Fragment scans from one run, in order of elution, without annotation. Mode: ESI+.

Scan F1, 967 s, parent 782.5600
184.0463  100; 185.0324  18; 725.6117  7

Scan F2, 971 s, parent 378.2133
97.1061  42; 99.0253  50; 101.0998  24; 113.1095  34; 115.0938  37; 123.1472  27; 137.1243  18; 141.0566  20; 157.1156  39; 318.0882  29; 343.2184  30; 360.3222  86; 361.2231  100; 369.4026  16

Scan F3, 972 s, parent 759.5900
281.0659  75; 429.1505  38; 430.1409  36; 503.3161  46; 504.2067  59; 576.4874  35; 621.0618  41; 629.3426  92; 635.6000  33; 699.4908  68; 700.6111  50; 715.6231  38; 741.5649  100; 742.5458  41

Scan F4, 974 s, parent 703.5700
184.1077  100; 185.0569  21; 186.0824  5; 684.6552  12; 685.6388  7

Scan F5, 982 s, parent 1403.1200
701.6085  100; 702.5947  31; 884.6593  72; 885.6624  27

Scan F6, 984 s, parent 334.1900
99.1000  25; 101.0294  22; 111.0572  15; 113.0453  25; 149.0883  25; 157.1506  14; 167.1525  11; 169.1831  17; 171.1345  25; 187.1633  12; 215.2395  37; 299.1870  18; 316.3523  56; 317.1776  100

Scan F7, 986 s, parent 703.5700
184.0658  100; 185.0453  23; 186.0901  8; 684.6578  8; 685.6317  11

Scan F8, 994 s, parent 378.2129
99.0373  68; 101.0553  26; 111.1102  24; 113.0879  35; 123.1199  38; 141.1226  25; 157.1217  46; 195.1600  25; 248.1024  39; 318.0786  28; 343.2487  28; 359.4369  48; 360.4128  100; 361.2167  91

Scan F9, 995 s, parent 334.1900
97.1038  27; 101.1166  30; 113.0633  23; 115.1300  24; 123.1172  12; 149.0820  15; 156.9788  17; 169.0840  28; 170.9828  26; 215.2269  26; 271.1859  13; 299.1670  12; 316.2255  52; 317.2331  100

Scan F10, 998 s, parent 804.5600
184.0792  100; 744.4483  27; 745.5108  10

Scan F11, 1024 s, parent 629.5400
203.1968  4; 269.2277  6; 270.2383  7; 341.4138  94; 342.3167  100; 343.2791  15

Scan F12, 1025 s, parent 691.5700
184.0739  100; 185.0775  26; 186.0782  11

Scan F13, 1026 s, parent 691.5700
184.0304  100; 185.0425  25; 186.0356  8; 672.6306  6; 673.6000  11

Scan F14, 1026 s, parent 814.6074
146.9821  37; 184.0737  27; 609.4881  20; 631.4707  100; 755.4650  12; 814.6033  4

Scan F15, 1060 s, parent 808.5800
184.0525  100; 185.0578  17; 624.5645  8; 747.6244  15; 748.5607  67; 749.5472  15

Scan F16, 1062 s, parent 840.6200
502.4236  11; 653.6014  7; 654.7719  11; 655.6647  58; 657.7220  15; 712.6326  7; 780.8190  25; 781.6899  91; 782.6827  100; 783.3050  14; 804.7733  11; 805.8134  9; 808.7187  17; 822.8271  10

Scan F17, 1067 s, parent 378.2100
95.0258  13; 97.0717  38; 101.0630  21; 113.0954  28; 115.0744  32; 141.1450  12; 157.0967  37; 248.2958  18; 318.1544  20; 343.3022  24; 359.3695  18; 360.3086  66; 361.1861  100; 368.6540  14

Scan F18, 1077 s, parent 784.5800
184.0238  100; 185.0256  16; 724.4590  12; 725.4493  7

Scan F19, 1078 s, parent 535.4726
121.1061  4; 123.1222  3; 135.0957  5; 137.1330  2; 149.1314  2; 151.1382  2; 191.1779  5; 209.1844  22; 235.2552  3; 253.2362  16; 265.2201  3; 461.5166  3; 517.4531  1; 535.4805  100

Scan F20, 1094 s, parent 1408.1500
703.7764  87; 704.6702  100; 705.6086  19; 886.7947  55; 887.7361  76; 888.7075  18

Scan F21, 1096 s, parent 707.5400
184.0401  100; 185.0470  18; 186.0497  13

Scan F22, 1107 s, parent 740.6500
184.0705  100; 185.0449  18; 186.0432  4; 710.8140  10; 721.6836  9; 722.6942  9

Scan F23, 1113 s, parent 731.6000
184.0738  100; 185.0775  25; 186.0780  11

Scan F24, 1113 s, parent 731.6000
184.0472  100; 185.0347  28; 186.0559  10; 682.2481  5; 713.6158  20

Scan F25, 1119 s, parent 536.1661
147.0661  11; 149.0453  55; 167.0560  9; 221.0852  14; 223.0645  12; 239.0956  5; 281.0519  100; 299.0627  85; 326.9669  13; 341.0192  14; 344.9776  19; 359.0296  14; 415.0380  55

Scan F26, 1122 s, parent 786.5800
125.0001  4; 184.0738  100; 185.0774  40; 186.0781  39; 187.0815  8; 645.4873  6

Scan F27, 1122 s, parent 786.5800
184.0783  100; 185.0793  39; 186.0564  32; 187.0482  6; 645.5445  29; 743.5150  34

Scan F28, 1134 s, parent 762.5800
125.0002  5; 184.0739  100; 185.0775  43; 186.0782  43; 187.0815  10

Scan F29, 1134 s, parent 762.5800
184.0784  100; 185.0872  47; 186.0766  45; 187.0608  10

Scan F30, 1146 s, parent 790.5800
184.0632  100; 502.3618  5; 550.3871  13; 605.5927  16; 649.5917  14; 662.6337  7

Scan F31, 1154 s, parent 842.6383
146.9820  40; 184.0739  42; 637.5215  19; 659.5029  100; 783.4969  11

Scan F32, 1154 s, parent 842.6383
659.5521  11; 783.5042  100; 784.6033  45

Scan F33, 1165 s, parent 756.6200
184.0739  100; 185.0775  32; 186.0782  24

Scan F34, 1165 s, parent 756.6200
184.0498  100; 185.0672  36; 186.0641  21; 632.6652  5

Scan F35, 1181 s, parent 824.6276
162.9568  5; 164.9539  4; 184.0738  100; 185.0774  19; 186.0781  6; 198.0894  13

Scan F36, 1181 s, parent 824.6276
184.0977  12; 544.3866  5; 641.7078  5; 764.6141  12; 765.6261  100; 766.6681  16

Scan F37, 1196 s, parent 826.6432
184.0026  13; 462.4496  9; 464.4937  19; 641.7010  12; 643.5359  12; 764.9174  13; 766.6827  7; 767.6108  73; 768.6847  80; 794.6620  9; 795.4701  9; 797.1760  13; 808.4763  20; 826.6387  100

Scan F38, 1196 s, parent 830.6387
146.9820  17; 184.0738  48; 646.5542  10; 647.4344  13; 647.5623  100; 771.5558  26

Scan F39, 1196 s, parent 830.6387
647.6137  11; 770.7000  9; 771.5479  100; 772.6108  20; 790.6213  4

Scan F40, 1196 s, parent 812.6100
184.0853  100; 185.0609  17; 752.5982  19; 753.6206  11

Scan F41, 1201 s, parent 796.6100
184.0756  100; 184.9914  16; 736.5518  12

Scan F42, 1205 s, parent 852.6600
478.4680  21; 490.4492  12; 536.4337  11; 579.6264  12; 669.7927  12; 734.7275  20; 735.6996  100; 767.7821  10; 792.6127  26; 793.6156  98; 794.6845  97; 816.8405  10; 817.6271  12; 834.9011  27

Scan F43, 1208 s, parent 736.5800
184.0738  100; 185.0774  24; 186.0781  10

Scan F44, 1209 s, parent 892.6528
490.3913  8; 833.6882  18; 834.7326  100

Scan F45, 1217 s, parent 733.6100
184.0736  100; 185.0772  26; 186.0779  11

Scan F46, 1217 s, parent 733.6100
184.0835  100; 185.0725  28; 186.0727  11; 715.7361  15

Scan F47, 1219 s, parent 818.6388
184.1334  21; 690.1377  4; 759.5312  17; 760.6507  100

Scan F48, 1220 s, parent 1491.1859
731.6289  52; 760.6257  74; 774.7637  8; 943.6636  100

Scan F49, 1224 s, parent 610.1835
149.0453  15; 221.0850  30; 239.0955  11; 266.9998  9; 281.0518  18; 285.0103  24; 299.0626  15; 355.0710  100; 400.9860  15; 415.0378  11; 418.9965  5

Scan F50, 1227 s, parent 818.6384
184.0828  15; 759.7593  12; 760.8059  100

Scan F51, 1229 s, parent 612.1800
149.0453  26; 221.0850  37; 223.0814  11; 239.0956  13; 281.0518  20; 283.0493  12; 285.0102  23; 287.0070  17; 299.0626  15; 355.0710  70; 356.0718  47; 357.0688  100; 402.9833  17; 417.0360  14

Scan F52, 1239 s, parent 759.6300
184.0230  100; 185.0538  30; 186.0625  11; 741.7717  23

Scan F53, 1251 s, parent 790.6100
184.0738  100; 185.0775  40; 186.0782  41; 187.0816  8

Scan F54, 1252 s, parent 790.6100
184.0885  100; 185.0991  42; 186.0868  33; 187.1083  6

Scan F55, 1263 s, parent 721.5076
184.0574  100; 185.1041  12; 269.2931  6; 575.6910  11; 578.6100  4; 580.5877  4; 596.6635  8; 597.5938  11; 663.7960  6; 703.3156  9; 704.6968  4

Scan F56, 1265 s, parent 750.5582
146.9821  8; 184.0739  100; 185.0776  24; 186.0784  9; 387.2910  5; 626.5223  4

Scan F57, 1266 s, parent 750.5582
184.0229  100; 185.0451  20; 364.2426  20; 387.2924  7; 390.3440  11; 392.2446  12; 625.5318  72; 626.5205  53; 651.5558  4; 663.4771  10; 706.5484  6; 707.5709  5; 732.5451  5

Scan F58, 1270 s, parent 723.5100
184.1459  11; 185.0872  5; 186.1753  8; 598.6582  17; 599.5770  30; 603.7077  8; 625.6282  100; 663.5499  21; 664.5488  41; 705.5787  15; 706.6755  16

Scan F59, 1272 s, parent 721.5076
184.0738  100; 185.0775  30; 186.0782  15

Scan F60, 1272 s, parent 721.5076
184.0504  100; 185.0509  30; 186.0812  18; 479.4698  5; 480.4557  6

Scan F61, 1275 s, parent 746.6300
184.0715  100; 185.0346  16; 603.5894  6; 604.5578  10; 605.5804  61; 728.6110  9

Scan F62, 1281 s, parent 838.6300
184.0654  100; 185.0621  13; 777.6989  5; 778.6417  24; 779.6700  9

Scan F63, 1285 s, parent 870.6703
146.9824  6; 184.0735  100; 308.0066  9

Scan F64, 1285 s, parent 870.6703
184.1019  4; 490.4642  7; 810.6200  5; 811.7031  18; 812.7111  100

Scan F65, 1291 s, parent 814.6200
184.0682  100; 185.0497  17; 771.5234  13

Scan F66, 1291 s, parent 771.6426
184.0274  100; 711.5845  19; 712.5692  5; 753.6545  12

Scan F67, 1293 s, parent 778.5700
385.3202  21; 386.3141  32; 387.3175  13; 389.3624  39; 390.3166  100; 392.3428  79; 393.3232  92; 394.3113  29; 637.6317  5; 759.6761  22; 760.6815  38

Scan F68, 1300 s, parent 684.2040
149.0454  32; 207.0332  8; 221.0853  47; 225.0438  33; 239.0958  17; 267.0000  8; 281.0521  18; 285.0106  22; 299.0628  16; 341.0192  100; 355.0714  74; 359.0297  94; 400.9863  16; 429.0902  44

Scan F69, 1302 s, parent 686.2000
149.0453  59; 221.0850  67; 225.0438  50; 285.0102  27; 341.0188  100; 342.0192  57; 343.0168  94; 355.0711  71; 356.0717  41; 357.0690  73; 359.0295  90; 360.0299  51; 361.0270  90; 431.0887  56

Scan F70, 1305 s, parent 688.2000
149.0453  50; 221.0852  38; 223.0812  37; 225.0448  31; 342.0188  41; 343.0163  100; 344.0174  42; 345.0153  40; 357.0690  62; 360.0294  38; 361.0273  95; 362.0277  39; 363.0250  30; 431.0871  32

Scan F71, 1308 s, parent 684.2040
149.0452  34; 221.0850  48; 225.0435  34; 239.0954  17; 266.9996  8; 281.0517  20; 285.0104  21; 299.0624  15; 341.0187  100; 355.0710  77; 359.0292  91; 400.9860  17; 429.0896  46; 475.0041  9

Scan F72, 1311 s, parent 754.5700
361.2849  15; 362.2678  25; 363.2321  15; 392.3091  68; 393.3167  100; 394.2896  52; 735.6448  10; 736.5724  38

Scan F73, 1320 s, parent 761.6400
184.0672  100; 185.0613  29; 186.0998  7; 742.7443  6; 743.6965  21

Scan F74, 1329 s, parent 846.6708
94.9567  7; 146.9823  22; 184.0737  100; 198.2198  7; 304.0707  6; 498.7763  6; 627.1294  6; 641.5842  10; 661.6186  10; 663.5676  11; 737.0635  6; 742.2898  6; 787.5638  27; 816.7869  7

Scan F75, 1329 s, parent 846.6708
184.1579  7; 530.5198  6; 661.6942  55; 663.5878  4; 705.6550  5; 786.7588  10; 787.6625  100; 788.7955  92; 807.8339  4; 816.4552  12; 828.9306  7; 837.3839  17

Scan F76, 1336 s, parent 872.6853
184.1212  21; 309.3318  5; 687.8126  10; 689.7656  6; 812.7627  20; 813.6998  100; 814.7468  85; 833.6797  11; 834.8562  8; 840.9677  6; 842.4376  29; 843.3361  9; 854.9314  18; 855.7333  17

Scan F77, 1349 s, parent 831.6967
184.0840  100; 813.8027  9

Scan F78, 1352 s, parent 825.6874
184.0470  100; 765.6839  16; 766.6475  23; 807.7582  19; 825.6942  7

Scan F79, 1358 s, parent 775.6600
184.0692  100; 185.0302  19; 186.0177  4; 756.7082  16; 757.7003  9

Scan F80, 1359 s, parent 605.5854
299.2842  65; 346.3831  61; 569.7475  5; 570.6359  75; 587.7792  7; 588.6189  100

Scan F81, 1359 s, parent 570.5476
123.1058  5; 135.1082  10; 137.1180  6; 149.1467  8; 207.1721  5; 225.2267  53; 254.2754  25; 272.3080  100; 299.2536  47; 328.3167  19; 496.5420  8; 553.4055  9

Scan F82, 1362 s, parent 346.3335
96.1257  5; 97.0911  8; 98.1153  6; 111.1027  6; 121.0992  16; 122.1644  5; 135.1145  20; 158.1952  7; 163.1458  6; 253.3110  6; 254.3031  52; 271.3000  19; 272.3188  100; 328.3465  6

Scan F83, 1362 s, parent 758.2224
149.0454  64; 184.0740  26; 221.0852  48; 225.0438  30; 239.0958  18; 281.0520  100; 285.0104  14; 299.0627  83; 341.0191  66; 344.9776  19; 355.0713  49; 359.0296  60; 415.0381  61; 429.0901  18

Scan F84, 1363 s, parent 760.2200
149.0454  92; 184.0739  87; 221.0852  56; 281.0519  100; 282.0522  37; 283.0492  45; 299.0627  78; 301.0598  38; 341.0189  57; 343.0167  38; 355.0712  37; 359.0294  52; 361.0275  37; 417.0362  49

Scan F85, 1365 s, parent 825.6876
184.0259  100; 765.6689  14; 766.6321  28; 807.7249  22

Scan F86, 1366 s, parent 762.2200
146.9821  17; 149.0453  15; 184.0738  31; 221.0847  7; 281.0515  9; 282.0520  7; 283.0491  11; 294.3161  15; 299.0625  9; 301.0595  10; 343.0161  8; 361.0274  7; 417.0354  7; 638.5861  100

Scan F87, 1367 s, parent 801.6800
184.0791  100; 185.0498  17; 782.7557  18; 783.7799  8

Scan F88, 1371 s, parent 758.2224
147.0661  9; 149.0453  38; 184.0738  100; 221.0851  27; 225.0435  18; 239.0956  11; 281.0517  53; 299.0625  44; 341.0188  36; 344.9773  10; 355.0709  25; 359.0294  34; 415.0377  34; 429.0898  10

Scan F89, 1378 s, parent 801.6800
184.0424  100; 185.0356  11; 198.0589  6; 782.7161  12; 783.7277  6

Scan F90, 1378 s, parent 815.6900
184.0246  100; 185.0684  26; 186.0274  8; 691.7672  6; 796.9982  5; 797.7691  33; 815.6975  25

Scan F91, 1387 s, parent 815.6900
184.0070  100; 185.0405  27; 186.0866  10; 797.8021  31

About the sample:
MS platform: LTQ Velos ETD
Sample: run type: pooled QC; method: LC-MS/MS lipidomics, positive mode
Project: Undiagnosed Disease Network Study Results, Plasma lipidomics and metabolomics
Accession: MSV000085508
